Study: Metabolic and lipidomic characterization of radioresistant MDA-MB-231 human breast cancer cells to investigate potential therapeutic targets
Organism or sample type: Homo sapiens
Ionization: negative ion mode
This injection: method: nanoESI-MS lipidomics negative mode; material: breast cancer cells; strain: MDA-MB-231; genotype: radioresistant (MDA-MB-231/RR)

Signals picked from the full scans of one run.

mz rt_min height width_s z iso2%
593.8 0.03 8.7e3 1 - -
536.6 0.04 8.3e3 2 - -
562.4 0.04 8.2e3 2 - -
785.7 0.05 1.5e4 2 - -
564.6 0.05 1.1e4 1 - -
565.5 0.06 1.0e4 1 - -
594.1 0.06 1.3e4 5 - -
584.3 0.06 1.1e4 5 - -
536.7 0.06 1.0e4 1 - -
807.7 0.06 8.6e3 4 - -
759.7 0.07 8.5e3 8 - -
562.5 0.07 1.2e4 1 - -
787.8 0.07 1.0e4 7 - -
807.4 0.07 8.3e3 13 - -
785.8 0.07 1.5e4 7 - -
534.8 0.09 8.2e3 2 - -
563.0 0.10 2.0e4 5 - -
566.2 0.10 9.1e3 8 - -
563.5 0.10 1.4e4 3 - -
568.1 0.10 8.3e3 5 - -
565.3 0.12 1.1e4 1 - -
594.5 0.12 1.0e4 2 - -
785.4 0.12 9.9e3 3 - -
885.6 0.12 1.1e4 9 - -
586.3 0.13 8.7e3 2 - -
561.9 0.13 9.1e3 9 - -
562.4 0.13 8.8e3 1 - -
786.0 0.14 1.4e4 5 - -
584.9 0.15 1.6e4 8 1 -
564.6 0.15 1.4e4 21 - -
586.9 0.15 8.5e3 4 - -
786.1 0.15 1.5e4 6 1 -
535.2 0.15 8.4e3 1 - -
760.6 0.15 8.4e3 5 - -
584.9 0.16 1.6e4 5 - -
562.5 0.16 1.1e4 2 - -
536.2 0.16 8.5e3 8 - -
566.3 0.17 8.3e3 4 - -
563.0 0.17 1.7e4 3 - -
616.0 0.18 8.6e3 8 - -
565.1 0.18 1.4e4 3 - -
537.2 0.18 1.3e4 4 - -
535.1 0.18 9.7e3 8 - -
807.8 0.18 8.5e3 12 - -
788.2 0.18 1.4e4 12 - -
563.0 0.19 1.7e4 5 - -
564.3 0.19 1.3e4 5 - -
747.6 0.20 9.2e3 7 - -
535.1 0.20 9.4e3 7 - -
565.1 0.20 1.4e4 3 - -
537.3 0.20 1.1e4 1 - -
610.1 0.21 8.3e3 2 - -
885.6 0.21 9.8e3 4 - -
584.3 0.21 1.1e4 5 - -
586.7 0.21 9.4e3 2 - -
787.9 0.21 1.1e4 1 - -
760.9 0.21 9.8e3 5 - -
785.6 0.22 1.4e4 3 - -
787.8 0.22 8.9e3 4 - -
537.3 0.23 1.2e4 2 - -
593.9 0.23 1.0e4 1 - -
536.6 0.23 8.9e3 1 - -
561.7 0.23 8.9e3 23 - -
566.1 0.23 9.7e3 11 - -
563.4 0.24 1.2e4 2 - -
586.3 0.24 9.3e3 10 - -
885.5 0.25 1.1e4 3 - -
594.1 0.25 1.5e4 15 - -
585.2 0.25 1.3e4 1 - -
563.0 0.26 1.8e4 4 - -
885.6 0.26 1.2e4 4 - -
584.8 0.26 1.6e4 16 - -
585.4 0.26 1.1e4 1 - -
534.8 0.26 8.4e3 7 - -
788.2 0.26 1.3e4 14 1 -
584.5 0.27 1.5e4 3 - -
760.3 0.27 1.1e4 13 - -
562.1 0.27 1.0e4 10 - -
807.5 0.27 9.1e3 9 - -
566.2 0.27 8.9e3 5 - -
537.0 0.28 1.4e4 14 - -
785.5 0.28 1.2e4 8 - -
563.6 0.28 1.2e4 2 - -
587.0 0.28 9.3e3 8 - -
786.1 0.28 1.4e4 2 - -
584.7 0.28 1.2e4 1 - -
564.0 0.28 1.4e4 18 - -
537.1 0.28 1.2e4 4 - -
885.6 0.28 1.1e4 4 - -
787.4 0.28 9.4e3 7 - -
747.6 0.28 8.3e3 2 1 -
563.0 0.29 1.7e4 2 - -
789.3 0.29 8.3e3 9 1 -
535.1 0.30 9.0e3 2 - -
615.9 0.30 8.3e3 5 1 -
584.1 0.30 8.7e3 2 - -
562.4 0.31 1.1e4 3 - -
788.4 0.31 1.3e4 4 - -
564.9 0.31 1.4e4 10 - -
563.4 0.31 1.3e4 2 - -
584.0 0.32 1.2e4 9 - -
612.1 0.32 8.4e3 13 - -
566.1 0.32 9.7e3 9 - -
785.8 0.32 1.6e4 7 1 -
585.1 0.32 1.4e4 3 - -
594.2 0.34 1.3e4 6 - -
760.2 0.34 9.7e3 11 - -
564.8 0.34 1.4e4 2 - -
563.1 0.34 1.8e4 11 - -
562.7 0.34 1.5e4 3 - -
535.1 0.34 8.9e3 4 - -
885.6 0.35 1.2e4 4 - -
788.1 0.35 1.1e4 1 - -
565.0 0.36 1.5e4 14 - -
610.3 0.36 8.4e3 19 - -
587.0 0.36 1.0e4 3 - -
885.6 0.36 9.9e3 2 - -
536.9 0.37 1.2e4 4 - -
585.2 0.37 1.5e4 2 - -
760.3 0.37 9.3e3 6 - -
718.6 0.37 8.4e3 5 - -
563.3 0.38 1.5e4 2 - -
788.3 0.38 1.5e4 10 - -
584.3 0.38 1.2e4 5 - -
562.0 0.38 9.6e3 1 - -
586.0 0.38 8.6e3 13 - -
785.9 0.38 1.5e4 6 - -
586.7 0.38 8.5e3 6 - -
535.1 0.38 1.2e4 10 - -
586.9 0.39 1.0e4 10 - -
788.3 0.39 1.3e4 1 1 -
564.5 0.39 1.0e4 2 - -
787.0 0.40 1.0e4 6 - -
807.8 0.40 9.8e3 10 - -
564.1 0.40 1.4e4 6 - -
786.0 0.40 1.5e4 16 - -
608.4 0.41 8.6e3 10 - -
535.3 0.41 8.3e3 1 - -
537.1 0.41 1.3e4 5 - -
582.5 0.41 8.9e3 11 - -
610.6 0.41 8.7e3 33 - -
788.4 0.42 1.4e4 9 1 -
885.6 0.43 1.2e4 6 1 -
760.1 0.43 9.7e3 8 - -
747.6 0.43 8.4e3 4 - -
584.1 0.43 9.4e3 5 - -
562.1 0.43 8.8e3 11 - -
564.8 0.44 1.3e4 2 - -
564.5 0.44 1.1e4 7 - -
786.9 0.45 9.3e3 2 1 -
584.8 0.45 1.7e4 5 - -
586.3 0.45 9.2e3 8 - -
564.1 0.46 1.5e4 3 - -
566.0 0.46 8.8e3 3 - -
808.0 0.46 8.6e3 9 - -
537.0 0.47 1.2e4 7 1 -
616.1 0.47 8.7e3 11 - -
563.8 0.47 1.1e4 2 - -
536.8 0.47 9.8e3 1 - -
586.9 0.47 8.7e3 13 - -
562.7 0.47 1.5e4 5 - -
788.6 0.47 1.2e4 1 - -
885.6 0.47 1.2e4 4 - -
785.6 0.48 1.2e4 5 - -
537.2 0.48 1.1e4 1 - -
586.5 0.48 8.4e3 5 - -
594.3 0.48 1.3e4 2 - -
786.5 0.49 1.6e4 11 - -
585.0 0.49 1.6e4 6 - -
566.2 0.49 8.9e3 7 - -
564.0 0.49 1.2e4 4 - -
584.2 0.49 1.0e4 13 - -
562.1 0.50 8.4e3 1 - -
596.2 0.50 9.5e3 13 - -
536.7 0.50 9.5e3 1 - -
788.9 0.51 9.2e3 1 - -
788.3 0.51 1.4e4 7 - -
564.0 0.51 1.1e4 4 - -
787.7 0.51 9.0e3 6 - -
564.3 0.52 1.3e4 3 - -
760.3 0.52 1.0e4 16 - -
788.2 0.52 1.2e4 6 - -
786.7 0.52 1.1e4 4 - -
586.8 0.52 1.0e4 12 - -
566.1 0.52 8.9e3 3 - -
885.7 0.52 9.9e3 2 - -
787.3 0.53 9.6e3 13 - -
586.1 0.53 9.1e3 4 - -
562.8 0.53 1.7e4 4 - -
594.3 0.53 1.3e4 2 - -
564.6 0.53 9.4e3 1 - -
534.8 0.54 8.7e3 4 - -
537.3 0.54 9.3e3 1 - -
584.6 0.54 1.3e4 5 - -
585.7 0.55 8.4e3 4 - -
594.2 0.55 1.4e4 15 - -
536.9 0.55 1.0e4 2 - -
786.6 0.56 1.1e4 3 - -
535.1 0.56 9.1e3 8 - -
563.0 0.56 1.8e4 22 - -
